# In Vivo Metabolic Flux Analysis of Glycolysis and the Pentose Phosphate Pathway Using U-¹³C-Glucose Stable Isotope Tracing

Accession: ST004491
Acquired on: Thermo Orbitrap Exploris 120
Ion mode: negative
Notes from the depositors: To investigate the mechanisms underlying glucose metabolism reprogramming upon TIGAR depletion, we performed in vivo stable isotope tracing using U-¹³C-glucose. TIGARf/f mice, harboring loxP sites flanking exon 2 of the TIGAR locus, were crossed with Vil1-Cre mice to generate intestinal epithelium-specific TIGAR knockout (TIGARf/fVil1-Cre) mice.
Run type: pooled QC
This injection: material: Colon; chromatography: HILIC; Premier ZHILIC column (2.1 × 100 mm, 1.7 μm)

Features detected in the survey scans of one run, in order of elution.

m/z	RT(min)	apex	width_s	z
761.189	3.85	2.5e5	2	1
1011.218	3.85	2.4e5	3	1
636.175	3.85	1.8e5	2	1
793.090	3.85	1.1e5	4	-
431.952	3.85	3.4e4	4	-
892.258	3.86	2.0e5	2	1
418.182	3.86	1.3e5	2	1
1027.145	3.86	1.1e5	2	-
1017.273	3.86	9.5e4	2	1
511.160	3.86	8.1e4	2	-
504.263	3.86	6.8e4	5	-
924.159	3.86	5.7e4	2	1
668.076	3.86	5.7e4	4	1
543.057	3.86	4.0e4	5	-
1023.326	3.86	3.3e4	2	-
1049.175	3.86	3.0e4	3	-
793.043	3.87	2.5e5	2	-
902.130	3.87	2.4e5	1	-
558.988	3.87	2.2e5	1	-
908.185	3.87	1.9e5	1	-
809.017	3.87	1.6e5	1	-
1033.199	3.87	1.3e5	1	-
783.171	3.87	1.1e5	1	-
684.003	3.87	8.2e4	1	-
1029.144	3.87	3.9e4	1	-
390.033	3.91	2.6e5	5	-
905.011	3.92	2.8e5	6	-
815.015	3.93	2.7e5	4	-
402.999	3.93	2.5e5	8	-
568.010	3.93	2.3e5	8	-
772.995	3.93	2.0e5	5	-
854.998	3.94	2.7e5	3	-
636.010	3.94	2.0e5	4	-
444.984	3.94	2.0e5	7	-
470.010	3.94	1.7e5	3	-
891.023	3.95	2.6e5	3	-
481.983	3.95	1.8e5	1	-
550.047	3.95	1.4e5	4	-
944.507	3.96	2.7e5	3	-
591.024	3.96	2.4e5	5	-
